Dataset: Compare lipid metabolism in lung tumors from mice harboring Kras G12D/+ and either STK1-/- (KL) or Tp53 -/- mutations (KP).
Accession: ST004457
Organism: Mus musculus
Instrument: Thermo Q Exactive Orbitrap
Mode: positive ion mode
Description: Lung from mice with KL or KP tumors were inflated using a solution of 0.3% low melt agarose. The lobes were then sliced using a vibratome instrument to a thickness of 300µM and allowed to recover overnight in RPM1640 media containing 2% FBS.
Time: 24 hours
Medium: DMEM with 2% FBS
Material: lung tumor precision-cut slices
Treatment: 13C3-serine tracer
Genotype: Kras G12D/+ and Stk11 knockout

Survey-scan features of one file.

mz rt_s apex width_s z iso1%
938.814 1027 6.6e5 26 - -
736.645 1028 6.4e6 11 1 47
914.781 1028 1.5e6 26 1 72
934.750 1028 1.3e6 14 - -
938.780 1028 1.1e6 18 1 78
869.725 1028 9.9e5 21 1 68
916.746 1028 7.0e5 12 - -
936.803 1028 2.6e6 31 - -
915.742 1030 1.2e6 17 - -
742.635 1030 8.0e5 8 1 62
1024.833 1030 3.4e6 39 - -
981.797 1030 5.9e5 28 - -
937.806 1031 1.8e6 20 - -
1030.880 1031 9.2e5 30 - -
960.895 1031 2.7e6 40 - -
854.760 1031 9.0e5 14 - -
1012.927 1032 6.6e5 38 - -
935.803 1033 1.7e6 41 - -
807.763 1033 1.4e6 18 - -
955.779 1033 1.2e6 9 - -
598.577 1033 8.5e5 8 1 41
917.723 1033 8.3e5 14 - -
979.773 1034 2.7e6 41 1 56
945.730 1034 2.6e6 44 - -
962.853 1034 1.3e6 24 - -
896.807 1034 6.6e5 19 1 71
625.519 1034 6.4e5 20 1 63
855.744 1034 1.2e6 23 1 54
1009.820 1034 9.1e5 21 - -
962.902 1034 8.0e5 28 - -
995.746 1034 6.9e5 20 1 66
806.759 1035 2.5e6 19 - -
746.665 1035 1.2e6 8 1 47
891.785 1035 9.4e5 26 - -
967.829 1035 7.8e5 21 - -
952.760 1035 7.3e5 13 - -
940.868 1035 5.9e5 30 - -
889.762 1035 2.9e6 30 - -
947.737 1035 7.8e5 24 - -
1069.349 1035 5.8e5 8 1 79
954.811 1036 1.5e6 25 1 61
934.822 1037 4.0e6 24 - -
931.763 1037 2.2e6 39 - -
838.750 1037 1.1e6 12 - -
706.650 1037 8.8e5 20 1 54
961.899 1037 2.0e6 36 - -
886.751 1037 1.4e6 21 1 63
966.824 1037 1.2e6 43 - -
1003.774 1037 9.7e5 17 - -
611.540 1037 6.3e5 19 - -
890.763 1038 1.7e6 20 1 32
963.857 1038 9.0e5 25 - -
660.614 1039 9.9e5 35 - -
869.787 1039 6.8e5 14 - -
1649.447 1040 1.3e6 20 - -
935.826 1041 2.7e6 24 - -
957.795 1041 1.2e6 21 1 39
867.781 1041 2.9e6 27 - -
979.814 1041 9.5e5 19 1 22
917.794 1041 8.5e5 20 - -
960.765 1041 6.9e5 18 - -
962.780 1041 5.6e5 23 - -
722.666 1042 2.0e6 9 1 64
1010.823 1042 6.5e5 24 1 42
687.628 1042 7.2e5 10 1 60
962.817 1042 6.6e5 55 - -
866.782 1043 1.7e6 10 - -
1647.449 1043 1.3e6 20 1 120
1650.447 1043 1.2e6 19 1 53
991.827 1043 8.9e5 13 1 52
971.738 1043 8.6e5 15 - -
848.735 1043 6.1e5 7 1 49
627.535 1044 8.0e5 27 1 46
868.783 1044 1.8e6 25 - -
563.540 1045 2.5e6 30 - -
986.902 1045 1.1e6 29 - -
912.838 1045 6.3e6 33 - -
863.825 1045 5.0e6 30 - -
969.730 1045 3.6e6 17 1 60
946.734 1045 1.7e6 42 - -
990.824 1045 1.1e6 16 - -
763.664 1045 1.1e6 16 1 33
1646.448 1045 8.8e5 21 - -
836.676 1045 8.2e5 9 - -
862.751 1045 7.1e5 25 - -
603.535 1046 1.3e6 49 - -
978.811 1046 1.2e6 15 - -
958.823 1046 1.1e6 19 - -
548.540 1046 6.9e5 9 1 46
696.665 1047 9.2e5 21 - -
589.555 1047 7.2e5 29 - -
918.796 1047 5.6e5 14 - -
810.661 1047 7.1e5 7 1 69
913.842 1048 3.8e6 29 1 36
984.895 1048 3.4e6 39 1 73
1427.391 1048 1.3e6 14 - -
959.826 1048 8.7e5 19 1 42
845.723 1048 8.4e5 8 1 55
748.681 1049 8.2e5 11 - -
868.745 1049 6.2e5 21 - -
